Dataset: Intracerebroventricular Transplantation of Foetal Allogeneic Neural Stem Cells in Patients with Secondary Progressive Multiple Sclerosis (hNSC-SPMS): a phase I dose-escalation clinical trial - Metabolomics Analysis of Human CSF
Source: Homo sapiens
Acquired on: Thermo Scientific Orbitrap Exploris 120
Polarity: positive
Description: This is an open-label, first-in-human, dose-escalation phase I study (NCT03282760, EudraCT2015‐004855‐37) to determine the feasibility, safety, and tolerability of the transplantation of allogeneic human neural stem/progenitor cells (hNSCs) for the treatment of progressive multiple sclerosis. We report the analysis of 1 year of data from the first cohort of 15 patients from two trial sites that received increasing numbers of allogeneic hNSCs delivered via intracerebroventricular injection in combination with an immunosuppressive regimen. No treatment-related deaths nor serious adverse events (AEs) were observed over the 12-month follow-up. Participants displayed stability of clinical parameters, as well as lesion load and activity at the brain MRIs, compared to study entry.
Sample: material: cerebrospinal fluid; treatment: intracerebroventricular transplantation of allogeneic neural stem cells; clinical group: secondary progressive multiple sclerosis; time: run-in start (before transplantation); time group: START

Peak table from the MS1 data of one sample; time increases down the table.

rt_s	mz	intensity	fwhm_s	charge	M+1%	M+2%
98	90.008	8.7e4	4	-	-	-
99	125.071	7.8e4	19	-	-	-
99	146.053	5.8e4	59	-	-	-
99	110.522	5.8e4	4	-	-	-
99	163.940	4.5e4	32	-	-	-
100	103.039	1.6e5	54	-	-	-
100	99.014	1.5e5	7	-	-	-
100	90.008	6.7e4	1	-	-	-
100	110.522	5.0e4	2	-	-	-
101	148.958	4.2e4	9	-	-	-
101	176.972	6.3e5	46	-	-	-
101	283.263	1.7e5	68	-	-	-
101	124.039	8.3e4	61	-	-	-
101	90.008	6.6e4	2	-	-	-
101	115.039	8.9e4	59	-	-	-
101	174.977	4.0e4	41	-	-	-
101	204.967	1.3e5	37	-	-	-
103	194.118	1.3e5	2	-	-	-
103	275.889	1.2e5	41	-	-	-
103	184.961	8.3e4	37	-	-	-
103	303.884	1.9e5	35	-	-	-
104	128.904	4.7e4	59	-	-	-
104	247.167	1.3e5	1	-	-	-
104	252.073	1.9e5	1	-	-	-
104	166.084	7.6e4	2	-	-	-
104	173.078	6.9e4	1	-	-	-
104	144.102	6.7e4	2	-	-	-
104	406.097	5.9e4	1	-	-	-
104	220.118	9.2e4	1	-	-	-
105	149.956	2.7e5	36	-	-	-
105	90.008	9.1e4	3	-	-	-
105	199.988	3.7e5	46	-	-	-
105	232.154	1.8e5	2	-	-	-
105	156.042	6.4e4	14	-	-	-
105	166.086	5.6e4	4	-	-	-
105	219.107	3.4e5	1	-	-	-
105	110.522	9.1e4	2	-	-	-
105	298.000	6.6e4	1	-	-	-
105	159.026	5.8e4	1	-	-	-
105	174.029	5.1e4	4	-	-	-
106	174.053	2.9e5	5	-	-	-
106	217.105	2.0e5	1	-	-	-
106	155.118	1.8e5	2	-	-	-
106	232.027	1.3e5	1	-	-	-
106	195.123	7.1e4	1	-	-	-
106	174.112	4.6e4	2	-	-	-
106	157.084	3.6e5	2	-	-	-
106	247.129	2.3e5	1	-	-	-
106	99.014	1.4e5	3	-	-	-
106	229.155	6.7e4	1	-	-	-
106	261.131	3.2e5	1	-	-	-
106	239.149	2.1e5	1	-	-	-
106	169.097	9.0e4	2	-	-	-
106	112.520	5.4e4	5	-	-	-
107	137.096	3.4e5	1	-	-	-
107	155.107	2.7e5	1	-	-	-
107	173.130	2.5e5	1	-	-	-
107	136.112	1.2e5	2	-	-	-
107	183.113	9.3e4	2	-	-	-
107	90.008	9.2e4	2	-	-	-
107	192.976	7.9e4	33	-	-	-
107	146.118	5.9e4	2	-	-	-
107	217.034	5.2e4	4	-	-	-
107	109.101	4.6e4	2	-	-	-
107	140.068	4.4e5	5	-	-	-
107	182.069	2.9e5	1	-	-	-
107	261.145	2.9e5	1	-	-	-
107	343.212	2.6e5	68	-	-	-
107	99.014	1.7e5	1	-	-	-
107	256.264	1.4e5	68	-	-	-
107	126.055	1.1e5	61	-	-	-
107	273.097	9.5e4	68	-	-	-
107	213.123	8.6e4	1	-	-	-
107	156.102	7.8e4	2	-	-	-
107	113.071	6.1e4	2	-	-	-
107	173.081	5.7e4	5	-	-	-
107	155.070	5.5e4	7	-	-	-
107	159.092	4.6e4	1	-	-	-
107	90.977	4.3e4	2	-	-	-
107	189.980	4.1e4	4	-	-	-
107	112.021	4.0e4	3	-	-	-
107	100.112	3.9e4	6	-	-	-
107	150.014	3.9e4	10	-	-	-
107	113.964	5.7e5	54	-	-	-
107	169.134	3.4e5	1	-	-	-
107	271.227	3.4e5	68	-	-	-
107	179.118	3.1e5	1	-	-	-
107	223.988	2.3e5	58	-	-	-
107	305.157	2.0e5	1	-	-	-
107	114.074	1.5e5	50	-	-	-
107	149.953	1.4e5	48	-	-	-
107	283.175	1.3e5	1	-	-	-
107	300.202	1.2e5	1	-	-	-
107	253.216	1.2e5	68	-	-	-
107	156.991	1.1e5	5	-	-	-
107	209.165	1.0e5	2	-	-	-
107	115.076	9.2e4	2	-	-	-
107	117.960	9.1e4	3	-	-	-
107	83.060	8.6e4	2	-	-	-
107	365.193	6.5e4	6	-	-	-
107	257.147	6.5e4	3	-	-	-
107	111.044	6.0e4	2	-	-	-
107	187.126	5.6e4	16	-	-	-
107	508.961	5.6e4	1	-	-	-
107	229.137	5.4e4	1	-	-	-
107	88.076	5.3e4	2	-	-	-
107	98.060	5.2e4	2	-	-	-
107	87.092	5.1e4	2	-	-	-
107	76.039	4.9e4	2	-	-	-
107	100.040	4.8e4	25	-	-	-
107	147.031	4.6e4	5	-	-	-
107	112.967	4.2e4	2	-	-	-
107	235.206	4.1e4	65	-	-	-
107	154.990	3.5e5	4	-	-	-
107	299.258	1.8e5	68	-	-	-
107	295.129	1.1e5	1	-	-	-
107	303.999	1.0e5	1	-	-	-
107	145.544	7.7e4	2	-	-	-
107	139.988	6.7e4	2	-	-	-
107	158.986	5.1e4	5	-	-	-
107	310.025	4.7e4	2	-	-	-
107	383.204	4.5e4	2	-	-	-
107	635.149	4.1e4	4	-	-	-
107	124.012	4.1e4	2	-	-	-
108	251.995	4.1e5	1	-	-	-
108	144.525	3.7e5	2	-	-	-
108	349.183	3.1e5	1	-	-	-
108	344.228	3.1e5	1	-	-	-
108	153.068	1.8e5	1	-	-	-
108	268.998	1.7e5	2	-	-	-
108	327.201	1.6e5	1	-	-	-
108	402.051	1.6e5	1	-	-	-
108	151.063	1.5e5	1	-	-	-
108	241.967	1.3e5	1	-	-	-
108	133.017	1.2e5	1	-	-	-
108	296.993	8.6e4	1	-	-	-
108	136.539	8.2e4	2	-	-	-
108	250.988	7.7e4	2	-	-	-
108	201.110	6.8e4	2	-	-	-
108	187.096	6.1e4	4	-	-	-
108	169.035	5.7e4	1	-	-	-
108	292.014	5.5e4	2	-	-	-
108	213.076	5.5e4	67	-	-	-
108	183.099	5.1e5	1	-	-	-
108	246.170	4.7e5	1	-	-	-
108	150.128	1.8e5	1	-	-	-
108	143.107	1.5e5	1	-	-	-
108	190.979	1.5e5	31	-	-	-
108	115.964	1.5e5	52	-	-	-
108	121.966	1.4e5	4	-	-	-
108	225.110	1.1e5	2	-	-	-
108	169.086	7.0e4	2	-	-	-
108	160.097	6.1e4	2	-	-	-
108	227.125	5.8e4	2	-	-	-
108	103.956	5.4e4	3	-	-	-
108	561.128	5.1e4	6	-	-	-
108	213.160	1.6e5	1	-	-	-
108	163.034	1.5e5	2	-	-	-
108	139.087	1.4e5	1	-	-	-
108	255.157	1.4e5	1	-	-	-
108	110.522	1.3e5	3	-	-	-
108	259.014	5.0e4	4	-	-	-
109	835.982	7.2e5	1	1	31	-
109	891.447	6.5e5	1	-	-	-
109	954.978	4.7e5	1	-	-	-
109	954.050	4.3e5	1	-	-	-
109	836.107	4.2e5	1	-	-	-
109	953.837	4.0e5	1	-	-	-
109	890.313	3.8e5	1	3	90	-
109	786.925	3.6e5	1	-	-	-
109	786.689	3.4e5	1	1	52	-
109	890.514	3.2e5	1	-	-	-
109	954.906	3.1e5	1	2	123	-
109	954.193	2.6e5	1	-	-	-
109	890.247	2.6e5	1	-	-	-
109	955.548	2.5e5	1	-	-	-
109	892.513	2.1e5	1	-	-	-
109	112.520	6.2e4	1	-	-	-
109	891.381	5.2e5	1	3	149	-
109	787.865	1.2e5	2	-	-	-
109	957.406	1.1e5	2	-	-	-
109	837.793	9.0e4	1	-	-	-
109	957.691	8.2e4	2	-	-	-
109	893.980	7.5e4	1	-	-	-
109	893.914	7.5e4	1	-	-	-
109	265.118	8.0e4	1	-	-	-
109	794.271	1.7e5	1	-	-	-
109	882.355	1.4e5	2	-	-	-
109	794.171	1.4e5	1	-	-	-
109	112.519	5.2e4	1	-	-	-
110	756.497	1.6e5	1	-	-	-
110	756.593	1.4e5	2	-	-	-
110	882.301	1.3e5	1	-	-	-
110	756.401	1.3e5	2	-	-	-
110	756.544	1.2e5	1	-	-	-
110	794.371	1.2e5	2	-	-	-
110	756.450	1.2e5	1	-	-	-
110	757.254	8.2e4	2	-	-	-
110	114.092	8.2e4	7	-	-	-
110	197.128	4.3e5	1	-	-	-
110	110.522	2.1e5	2	-	-	-
110	757.353	1.4e5	2	-	-	-
110	721.146	9.3e4	1	-	-	-
110	894.644	6.5e4	1	-	-	-
110	722.339	6.1e4	2	-	-	-
110	416.285	6.1e5	1	-	-	-
110	722.111	8.2e4	2	-	-	-
110	189.149	6.9e4	2	-	-	-
110	163.039	2.7e5	1	-	-	-
110	459.257	1.2e5	2	-	-	-
111	509.294	6.5e5	1	-	-	-
111	385.220	5.5e5	2	-	-	-
111	363.238	3.9e5	1	-	-	-
111	269.172	3.0e5	1	-	-	-
111	171.138	2.3e5	1	-	-	-
111	255.157	1.2e5	2	-	-	-
111	283.188	1.2e5	2	-	-	-
111	934.318	1.0e5	3	-	-	-
111	253.141	8.4e4	2	-	-	-
111	115.075	8.3e4	5	-	-	-
111	269.139	7.3e4	3	-	-	-
111	213.142	5.9e5	2	-	-	-
111	152.071	5.4e5	5	-	-	-
111	597.346	3.4e5	1	-	-	-
111	308.978	3.2e5	1	-	-	-
111	172.133	2.5e5	4	-	-	-
111	405.239	1.3e5	17	-	-	-
111	121.065	9.6e4	8	-	-	-
111	141.091	8.2e4	6	-	-	-
111	935.200	7.9e4	2	-	-	-
111	259.154	6.0e4	15	-	-	-
111	145.050	4.0e5	8	-	-	-
111	99.014	2.0e5	4	-	-	-
111	149.953	9.7e4	4	-	-	-
111	157.988	9.3e4	7	-	-	-
111	192.976	8.1e4	6	-	-	-
111	267.120	6.8e4	1	-	-	-
111	130.967	5.6e4	2	-	-	-
111	331.284	7.0e5	18	-	-	-
111	95.061	2.7e5	5	-	-	-
111	257.168	1.5e5	2	-	-	-
111	269.211	1.5e5	17	-	-	-
111	115.964	1.3e5	7	-	-	-
111	114.066	1.0e5	19	-	-	-
111	253.216	1.0e5	12	-	-	-
111	158.003	9.3e4	4	-	-	-
111	152.047	9.1e4	9	-	-	-
111	158.986	7.3e4	6	-	-	-
111	136.062	7.3e4	9	-	-	-
111	185.080	7.3e4	6	-	-	-
111	112.520	7.1e4	2	-	-	-
111	766.981	6.2e4	2	-	-	-
111	87.004	5.8e4	10	-	-	-
111	272.230	5.8e4	12	-	-	-
112	118.086	7.2e5	15	-	-	-
112	479.283	6.6e5	1	-	-	-
112	435.257	3.8e5	1	-	-	-
112	430.301	3.8e5	1	-	-	-
112	110.522	3.4e5	2	-	-	-
112	313.274	3.4e5	16	-	-	-
112	297.242	1.2e5	19	-	-	-
112	256.264	1.2e5	14	-	-	-
112	147.031	5.3e4	3	-	-	-
112	518.354	7.1e5	1	-	-	-
112	562.380	6.4e5	1	-	-	-
112	301.116	5.4e5	1	-	-	-
112	102.034	3.9e5	11	-	-	-
112	127.039	2.7e5	8	-	-	-
112	199.988	2.0e5	5	-	-	-
112	102.055	1.7e5	9	-	-	-
112	190.979	1.6e5	7	-	-	-
112	90.008	1.5e5	5	-	-	-
112	156.991	1.2e5	9	-	-	-
112	126.055	8.6e4	5	-	-	-
112	143.034	8.2e4	7	-	-	-
112	114.055	7.8e4	9	-	-	-
112	209.115	7.7e4	3	-	-	-
112	88.076	7.0e4	24	-	-	-
112	157.086	5.8e4	5	-	-	-
112	187.096	5.4e4	5	-	-	-
112	862.601	5.3e4	2	-	-	-
112	611.362	5.9e5	1	-	-	-
112	606.406	4.5e5	1	-	-	-
112	650.433	4.2e5	1	-	-	-
112	380.737	3.3e5	1	-	-	-
112	94.045	3.1e5	10	-	-	-
112	321.131	2.0e5	1	-	-	-
112	144.066	1.5e5	15	-	-	-
112	394.237	1.4e5	1	-	-	-
112	411.094	9.8e4	5	-	-	-
112	114.017	9.6e4	9	-	-	-
112	132.102	8.9e4	15	-	-	-
112	143.107	6.7e4	3	-	-	-
112	826.875	6.3e4	2	-	-	-
112	178.991	4.9e4	9	-	-	-
113	149.117	6.6e5	1	-	-	-
113	329.160	5.7e5	15	1	19	-
113	84.044	2.7e5	8	-	-	-
113	402.750	2.7e5	1	-	-	-
113	119.086	2.7e5	15	-	-	-
113	485.113	2.2e5	16	1	34	-
113	424.763	2.2e5	1	-	-	-
113	113.017	1.3e5	16	-	-	-
113	283.263	1.1e5	15	-	-	-
113	169.122	9.1e4	7	-	-	-
113	93.504	9.0e4	6	-	-	-
113	169.086	7.9e4	6	-	-	-
113	200.972	7.8e4	9	-	-	-
113	84.081	7.4e4	2	-	-	-
113	282.279	5.6e4	17	-	-	-
113	158.081	5.2e4	13	-	-	-
113	100.076	2.6e5	11	-	-	-
113	197.128	2.0e5	2	-	-	-
113	209.128	1.7e5	2	-	-	-
113	194.115	1.5e5	2	-	-	-
113	265.105	8.2e4	4	-	-	-
113	767.093	7.8e4	2	-	-	-
113	341.157	7.7e4	2	-	-	-
113	185.154	4.9e4	1	-	-	-
113	111.519	3.9e5	15	-	-	-
113	361.222	2.1e5	17	-	-	-
113	90.008	1.5e5	2	-	-	-
113	303.058	1.1e5	5	-	-	-
113	68.993	1.1e5	12	-	-	-
113	102.509	1.1e5	5	-	-	-
113	128.071	9.7e4	12	-	-	-
113	537.150	8.7e4	17	-	-	-
113	124.039	7.5e4	8	-	-	-
113	155.070	6.3e4	6	-	-	-
113	281.248	5.8e4	11	-	-	-
113	285.242	4.4e4	14	-	-	-
113	215.125	5.5e5	1	-	-	-
113	271.227	2.8e5	15	-	-	-
113	343.212	2.6e5	14	-	-	-
113	372.100	2.3e5	19	-	-	-
113	281.172	9.4e4	3	-	-	-
113	217.180	7.7e4	3	-	-	-
113	767.204	7.2e4	2	-	-	-
113	115.016	6.5e4	6	-	-	-
114	581.351	5.8e5	1	1	25	-
114	625.378	5.2e5	1	-	-	-
114	537.325	5.0e5	1	-	-	-
114	409.758	4.6e5	1	2	42	-
114	620.422	4.5e5	1	-	-	-
114	576.396	4.3e5	1	-	-	-
114	532.369	3.8e5	1	-	-	-
114	664.448	3.8e5	1	-	-	-
114	273.167	3.4e5	1	-	-	-
114	368.209	3.2e5	1	-	-	-
114	365.732	3.2e5	1	-	-	-
114	493.299	3.1e5	1	-	-	-
114	426.218	3.1e5	21	-	-	-
114	390.222	2.9e5	1	-	-	-
114	488.343	2.6e5	1	-	-	-
114	708.475	2.2e5	1	-	-	-
114	379.231	2.1e5	1	-	-	-
114	346.196	1.9e5	1	-	-	-
114	398.767	1.8e5	1	-	-	-
114	559.369	1.8e5	1	-	-	-
114	390.254	1.7e5	1	-	-	-
114	420.780	1.5e5	1	-	-	-
114	412.267	1.4e5	1	-	-	-
114	423.258	1.3e5	1	-	-	-
114	449.272	1.2e5	1	-	-	-
114	346.227	1.2e5	1	-	-	-
114	478.275	9.1e4	1	-	-	-
114	251.185	8.7e4	1	-	-	-
114	177.102	7.1e4	8	-	-	-
114	862.853	6.5e4	3	-	-	-
114	387.745	4.3e5	1	2	36	-
114	669.404	3.9e5	1	-	-	-
114	431.771	3.1e5	1	2	47	-
114	412.236	3.0e5	1	-	-	-
114	434.249	2.5e5	1	-	-	-
114	453.784	2.5e5	1	-	-	-
114	99.014	2.4e5	2	-	-	-
114	213.160	2.1e5	1	-	-	-
114	111.522	2.0e5	16	-	-	-
114	429.293	1.9e5	1	-	-	-
114	368.240	1.8e5	1	-	-	-
114	131.974	1.8e5	12	-	-	-
114	88.509	1.8e5	15	-	-	-
114	713.430	1.8e5	1	-	-	-
114	456.262	1.7e5	1	-	-	-
114	475.797	1.7e5	1	-	-	-
114	357.218	1.6e5	1	-	-	-
114	401.245	1.5e5	1	-	-	-
114	442.793	1.4e5	1	-	-	-
114	109.101	1.2e5	2	-	-	-
114	152.995	7.3e4	14	-	-	-
114	155.993	3.8e4	1	-	-	-
114	101.096	3.8e4	2	-	-	-
114	212.047	4.8e5	1	-	-	-
114	559.132	3.6e5	20	-	-	-
114	137.133	2.6e5	1	-	-	-
114	211.131	6.8e4	2	-	-	-
114	362.225	5.4e4	13	-	-	-
114	112.967	4.8e4	3	-	-	-
114	171.101	4.7e4	4	-	-	-
114	279.232	4.0e4	2	-	-	-
